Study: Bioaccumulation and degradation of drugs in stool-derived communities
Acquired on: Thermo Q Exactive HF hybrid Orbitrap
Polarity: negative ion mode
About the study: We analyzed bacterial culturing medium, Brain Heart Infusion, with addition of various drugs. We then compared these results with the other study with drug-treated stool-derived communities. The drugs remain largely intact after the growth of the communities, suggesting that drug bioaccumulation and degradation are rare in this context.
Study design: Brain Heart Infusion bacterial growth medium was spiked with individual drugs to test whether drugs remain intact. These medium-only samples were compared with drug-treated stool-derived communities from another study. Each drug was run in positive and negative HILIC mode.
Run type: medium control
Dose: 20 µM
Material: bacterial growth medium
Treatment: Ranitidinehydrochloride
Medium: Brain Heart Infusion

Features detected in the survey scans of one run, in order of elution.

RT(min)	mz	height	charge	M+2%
2.71	94.980	1.5e6	-	-
2.71	309.109	1.4e6	-	-
2.71	256.130	1.2e6	1	-
2.71	170.990	1.2e6	-	-
2.71	628.311	1.1e6	1	-
2.71	171.077	8.3e5	-	-
2.71	182.057	7.4e5	-	-
2.71	476.152	5.7e5	-	-
2.71	663.301	4.7e5	1	-
2.71	140.966	4.7e5	-	-
2.71	313.152	3.4e5	-	-
2.71	359.194	2.8e5	-	-
2.71	294.110	2.8e5	-	-
2.71	372.105	2.6e5	-	-
2.71	115.087	2.0e5	-	-
2.71	118.411	2.0e5	-	-
2.71	117.691	1.9e5	-	-
2.71	542.163	1.7e5	-	-
2.71	112.962	1.5e5	-	-
2.72	369.043	1.2e6	-	-
2.72	295.094	1.1e6	-	-
2.72	173.925	3.2e5	-	-
2.72	366.131	3.0e5	-	-
2.72	385.257	3.0e5	-	-
2.72	266.078	2.9e5	-	-
2.72	459.210	2.8e5	-	-
2.72	429.163	2.2e5	-	-
2.72	185.006	2.0e5	-	-
2.72	408.141	1.5e5	-	-
2.72	460.169	1.3e5	-	-
2.72	288.120	7.3e5	-	-
2.72	385.137	6.5e5	-	-
2.72	569.294	5.6e5	-	-
2.72	607.214	4.9e5	-	-
2.72	263.107	4.3e5	-	-
2.72	357.178	2.4e5	-	-
2.72	335.146	1.8e5	-	-
2.73	489.203	1.2e6	1	-
2.73	811.422	8.6e5	1	-
2.73	163.024	7.0e5	-	-
2.73	357.251	4.7e5	-	-
2.73	456.210	4.4e5	-	-
2.73	660.313	4.0e5	-	-
2.73	866.391	3.7e5	-	-
2.73	470.189	3.0e5	-	-
2.73	321.049	3.0e5	-	-
2.73	380.147	2.7e5	-	-
2.73	448.242	2.4e5	-	-
2.73	494.199	2.3e5	-	-
2.73	383.167	2.2e5	-	-
2.73	420.199	2.1e5	-	-
2.73	415.147	1.7e5	-	-
2.73	355.162	1.5e5	-	-
2.73	316.170	1.5e5	-	-
2.74	543.279	1.4e6	1	-
2.74	422.178	5.5e5	-	-
2.74	241.130	5.1e5	-	-
2.74	336.121	4.0e5	-	-
2.74	188.056	3.3e5	-	-
2.74	478.191	3.3e5	-	-
2.74	514.252	3.3e5	-	-
2.74	160.061	3.2e5	-	-
2.74	330.094	3.1e5	-	-
2.74	410.106	3.0e5	-	-
2.74	352.064	2.8e5	-	-
2.74	476.215	2.7e5	-	-
2.74	526.252	2.1e5	-	-
2.74	295.006	2.0e5	-	-
2.74	261.073	1.9e5	-	-
2.74	386.059	1.9e5	1	-
2.74	323.121	1.8e5	-	-
2.74	358.124	1.6e5	-	-
2.74	91.051	1.4e5	-	-
2.74	530.247	1.3e5	-	-
2.74	173.056	1.3e5	-	-
2.74	404.168	1.3e5	-	-
2.75	413.070	1.3e6	1	-
2.75	308.125	9.0e5	-	-
2.75	317.098	6.8e5	-	-
2.75	371.121	5.6e5	-	-
2.75	374.119	3.7e5	-	-
2.75	216.099	2.9e5	-	-
2.75	296.102	2.7e5	-	-
2.75	541.263	2.3e5	-	-
2.75	314.136	1.7e5	-	-
2.75	360.051	1.6e5	-	-
2.75	422.070	1.4e5	-	-
2.75	513.268	1.3e5	-	-
2.75	504.232	1.3e5	-	-
2.75	210.088	1.2e6	-	-
2.75	560.258	5.5e5	-	-
2.75	261.099	3.1e5	-	-
2.75	324.120	3.0e5	-	-
2.75	361.173	2.9e5	-	-
2.75	351.141	2.6e5	-	-
2.75	657.322	2.3e5	-	-
2.75	566.752	2.0e5	-	-
2.75	602.242	2.0e5	-	-
2.75	197.012	2.0e5	-	-
2.75	184.109	1.5e5	-	-
2.75	405.199	1.5e5	-	-
2.76	685.319	1.1e6	2	-
2.76	209.066	1.0e6	1	-
2.76	746.357	6.6e5	1	-
2.76	341.109	4.6e5	-	-
2.76	444.210	3.7e5	-	-
2.76	506.273	3.7e5	1	-
2.76	420.235	2.6e5	-	-
2.76	275.125	2.2e5	-	-
2.76	455.102	2.1e5	-	-
2.76	355.235	1.9e5	-	-
2.76	343.235	1.9e5	-	-
2.76	343.126	1.9e5	-	-
2.76	190.928	1.6e5	-	-
2.76	632.205	1.4e5	-	-
2.76	414.272	1.4e5	-	-
2.76	129.936	1.3e5	-	-
2.76	555.352	1.3e5	-	-
2.77	210.991	1.3e6	-	-
2.77	284.136	1.2e6	-	-
2.77	270.121	5.3e5	-	-
2.77	251.078	4.8e5	-	-
2.77	430.194	3.6e5	-	-
2.77	307.115	2.9e5	-	-
2.77	366.215	2.3e5	-	-
2.77	716.348	2.2e5	-	-
2.77	583.201	1.9e5	-	-
2.77	476.236	1.9e5	-	-
2.77	473.153	1.8e5	-	-
2.77	325.017	1.6e5	-	-
2.77	506.154	1.5e5	-	-
2.78	224.023	7.1e5	-	-
2.78	166.034	4.4e5	-	-
2.78	385.257	2.9e5	-	-
2.78	224.077	2.8e5	-	-
2.78	452.179	2.2e5	-	-
2.78	645.311	2.1e5	-	-
2.78	459.171	1.9e5	-	-
2.78	213.088	1.7e5	-	-
2.78	168.981	1.5e5	-	-
2.78	428.215	5.7e5	1	-
2.78	320.173	5.0e5	-	-
2.78	338.184	4.5e5	-	-
2.78	572.115	4.4e5	-	-
2.78	500.237	3.5e5	-	-
2.78	691.235	3.4e5	1	-
2.78	444.174	1.8e5	-	-
2.78	278.088	1.5e5	-	-
2.78	339.087	1.5e5	-	-
2.79	201.088	1.5e6	1	-
2.79	517.214	1.4e6	1	-
2.79	229.083	1.2e6	-	-
2.79	504.148	1.1e6	-	-
2.79	387.189	9.1e5	1	-
2.79	407.168	4.1e5	-	-
2.79	263.071	4.0e5	-	-
2.79	191.002	3.4e5	-	-
2.79	571.273	1.8e5	-	-
2.79	75.525	1.5e5	-	-
2.80	87.008	8.2e5	-	-
2.80	188.104	5.7e5	-	-
2.80	513.232	4.3e5	-	-
2.80	287.136	3.7e5	-	-
2.80	549.088	3.6e5	-	-
2.80	447.210	3.3e5	-	-
2.80	369.044	3.0e5	-	-
2.80	406.183	2.8e5	-	-
2.80	216.051	2.7e5	-	-
2.80	315.168	2.7e5	-	-
2.80	327.168	2.7e5	-	-
2.80	303.083	2.5e5	-	-
2.80	353.183	2.3e5	-	-
2.80	101.071	2.1e5	-	-
2.80	546.242	2.0e5	-	-
2.80	264.109	1.9e5	-	-
2.80	172.022	1.7e5	-	-
2.80	303.120	1.3e5	-	-
2.80	373.173	1.4e6	-	-
2.80	392.114	1.2e6	-	-
2.80	499.252	1.1e6	1	-
2.80	253.131	1.0e6	-	-
2.80	290.136	9.9e5	-	-
2.80	72.008	7.1e5	-	-
2.80	238.987	6.5e5	-	-
2.80	431.178	6.0e5	-	-
2.80	429.199	5.9e5	-	-
2.80	180.981	4.6e5	-	-
2.80	106.039	4.5e5	-	-
2.80	191.034	3.9e5	-	-
2.80	180.077	3.7e5	-	-
2.80	134.046	3.6e5	-	-
2.80	445.194	3.1e5	-	-
2.80	295.094	2.9e5	-	-
2.80	325.054	2.7e5	-	-
2.80	317.146	2.1e5	-	-
2.80	272.125	2.0e5	-	-
2.80	331.178	1.7e5	-	-
2.80	314.100	1.3e5	-	-
2.81	403.149	1.2e6	-	-
2.81	191.028	9.3e5	-	-
2.81	604.248	6.0e5	-	-
2.81	546.735	6.0e5	-	-
2.81	502.216	5.8e5	-	-
2.81	85.028	5.6e5	-	-
2.81	586.285	5.6e5	-	-
2.81	399.054	4.2e5	-	-
2.81	88.987	3.9e5	-	-
2.81	474.221	2.7e5	-	-
2.81	261.073	2.4e5	-	-
2.81	262.057	2.3e5	-	-
2.82	147.042	1.2e6	-	-
2.82	191.030	1.1e6	-	-
2.82	183.970	8.9e5	-	-
2.82	195.992	7.5e5	-	-
2.82	246.110	6.0e5	-	-
2.82	293.099	5.6e5	-	-
2.82	279.018	5.2e5	-	-
2.82	629.310	5.1e5	1	-
2.82	345.050	4.9e5	-	-
2.82	383.115	4.9e5	-	-
2.82	315.081	4.8e5	-	-
2.82	297.086	4.7e5	-	-
2.82	95.024	4.7e5	-	-
2.82	201.981	4.0e5	-	-
2.82	182.996	4.0e5	-	-
2.82	365.157	3.2e5	-	-
2.82	211.001	3.1e5	-	-
2.82	419.131	2.9e5	-	-
2.82	364.119	2.4e5	-	-
2.82	268.050	2.0e5	-	-
2.82	403.184	1.2e6	-	-
2.82	138.984	1.2e6	-	-
2.82	220.082	1.1e6	-	-
2.82	417.163	9.3e5	-	-
2.82	129.019	8.3e5	-	-
2.82	374.169	8.1e5	-	-
2.82	193.035	6.7e5	-	-
2.82	146.542	6.3e5	-	-
2.82	145.551	6.3e5	-	-
2.82	111.019	5.8e5	-	-
2.82	393.994	5.0e5	-	-
2.82	405.071	4.4e5	-	-
2.82	253.014	4.2e5	-	-
2.82	132.042	4.1e5	-	-
2.82	191.003	4.0e5	-	-
2.82	94.994	3.0e5	-	-
2.82	132.923	2.6e5	-	-
2.82	382.173	2.0e5	-	-
2.82	71.013	1.9e5	-	-
2.82	432.182	1.7e5	-	-
2.82	273.072	1.5e5	-	-
2.82	240.099	1.4e5	-	-
2.83	280.104	1.3e6	1	-
2.83	389.168	6.2e5	1	-
2.83	258.110	5.3e5	-	-
2.83	676.307	4.0e5	-	-
2.83	345.142	3.8e5	-	-
2.83	443.081	3.5e5	-	-
2.83	602.195	3.2e5	-	-
2.83	289.068	3.1e5	-	-
2.83	278.124	2.3e5	-	-
2.83	198.991	2.1e5	-	-
2.83	233.155	1.8e5	-	-
2.83	118.470	1.3e5	-	-
2.84	174.088	1.4e6	-	-
2.84	456.210	7.0e5	-	-
2.84	131.082	6.1e5	-	-
2.84	337.126	3.9e5	-	-
2.84	131.017	2.8e5	-	-
2.84	98.024	2.2e5	-	-
2.84	262.093	1.8e5	-	-
2.84	173.093	1.7e5	-	-
2.84	318.131	1.4e6	1	-
2.84	202.083	9.0e5	-	-
2.84	393.152	8.1e5	-	-
2.84	308.099	7.4e5	-	-
2.84	343.210	7.3e5	-	-
2.84	324.168	3.7e5	-	-
2.84	574.213	2.7e5	-	-
2.84	357.226	2.7e5	-	-
2.84	190.035	2.6e5	-	-
2.84	313.152	2.4e5	-	-
2.84	291.120	2.2e5	-	-
2.84	415.184	2.0e5	-	-
2.84	442.267	1.5e5	-	-
2.85	523.325	1.1e6	1	-
2.85	171.006	8.4e5	-	-
2.85	276.120	6.3e5	-	-
2.85	293.049	4.7e5	-	-
2.85	235.076	4.4e5	-	-
2.85	215.033	3.6e5	-	-
2.85	85.028	2.9e5	-	-
2.85	423.152	2.7e5	-	-
2.85	180.059	1.9e5	-	-
2.85	150.970	1.7e5	-	-
2.86	210.991	1.3e6	-	-
2.86	315.204	1.0e6	1	-
2.86	346.056	7.5e5	-	-
2.86	559.199	5.5e5	-	-
2.86	415.231	4.6e5	-	-
2.86	385.173	4.4e5	-	-
2.86	473.163	3.6e5	-	-
2.86	504.231	2.6e5	-	-
2.86	499.180	2.4e5	-	-
2.86	166.062	2.2e5	-	-
2.86	149.008	1.8e5	-	-
2.86	343.235	1.7e5	-	-
2.86	618.237	1.7e5	-	-
2.86	441.034	1.6e5	-	-
2.86	159.077	1.4e5	-	-
2.86	500.284	1.4e5	-	-
2.87	341.109	1.4e6	1	-
2.87	377.086	1.1e6	1	26
2.87	547.227	1.0e6	2	-
2.87	545.184	9.1e5	1	-
2.87	431.104	8.7e5	1	-
2.87	228.064	7.5e5	-	-
2.87	729.232	7.4e5	-	-
2.87	722.302	6.0e5	1	-
2.87	459.045	5.4e5	1	-
2.87	96.778	5.0e5	-	-
2.87	250.093	4.4e5	-	-
2.87	96.780	3.9e5	-	-
2.87	329.220	3.8e5	-	-
2.87	401.168	3.1e5	-	-
2.87	191.036	2.9e5	-	-
2.87	601.212	2.8e5	-	-
2.87	122.072	2.4e5	-	-
2.87	358.174	2.3e5	-	-
2.87	311.038	2.3e5	-	-
2.87	537.168	2.3e5	-	-
2.87	600.299	2.2e5	-	-
2.87	168.042	2.1e5	-	-
2.87	533.136	1.9e5	-	-
2.87	589.210	1.2e6	-	-
2.87	558.216	9.8e5	-	-
2.87	354.178	6.8e5	-	-
2.87	598.285	4.0e5	-	-
2.87	167.997	4.0e5	-	-
2.87	414.200	3.6e5	-	-
2.87	373.192	3.5e5	-	-
2.87	173.926	3.5e5	-	-
2.87	373.221	2.0e5	-	-
2.87	320.146	1.8e5	-	-
2.87	304.145	1.8e5	-	-
2.87	412.257	1.8e5	-	-
2.87	532.189	1.4e5	-	-
2.88	433.194	8.3e5	-	-
2.88	304.115	6.5e5	-	-
2.88	276.139	3.8e5	-	-
2.88	419.179	3.8e5	-	-
2.88	587.268	2.4e5	-	-
2.88	396.189	2.1e5	-	-
2.88	416.252	1.8e5	-	-
2.88	395.131	1.7e5	-	-
2.88	229.083	1.6e5	-	-
2.88	116.920	1.6e5	-	-
2.89	272.173	1.5e6	-	-
2.89	323.029	8.2e5	-	-
2.89	473.091	5.4e5	-	-
2.89	178.072	5.1e5	-	-
2.89	544.227	4.5e5	-	-
2.89	460.205	4.0e5	-	-
2.89	329.147	3.6e5	-	-
2.89	343.162	2.7e5	-	-
2.89	400.232	2.0e5	-	-
2.89	348.141	1.9e5	-	-
2.89	487.217	1.9e5	-	-
2.89	422.178	1.7e5	-	-
2.89	375.152	1.7e5	-	-
2.89	191.030	7.3e5	-	-
2.89	253.131	6.7e5	-	-
2.89	246.109	6.0e5	-	-
2.89	677.339	4.4e5	-	-
2.89	206.066	2.9e5	-	-
2.89	405.071	2.8e5	-	-
2.89	547.289	1.6e5	-	-
2.89	362.022	1.3e5	-	-
2.90	115.003	1.0e6	-	-
2.90	161.056	9.6e5	-	-
2.90	114.019	5.1e5	-	-
2.90	185.056	4.4e5	-	-
2.90	373.065	4.4e5	-	-
2.90	303.060	4.1e5	-	-
2.90	257.126	4.0e5	-	-
2.90	415.124	3.9e5	-	-
2.90	371.157	3.5e5	-	-
2.90	133.027	3.5e5	-	-
2.90	236.023	3.0e5	-	-
2.90	543.243	2.5e5	-	-
2.90	166.965	2.5e5	-	-
2.90	447.174	2.3e5	-	-
2.90	279.018	2.0e5	-	-
2.90	336.168	1.8e5	-	-
2.91	483.294	1.3e6	1	-
2.91	202.083	6.5e5	-	-
2.91	308.162	5.9e5	-	-
2.91	189.051	5.3e5	-	-
2.91	197.895	4.5e5	-	-
2.91	301.188	3.8e5	-	-
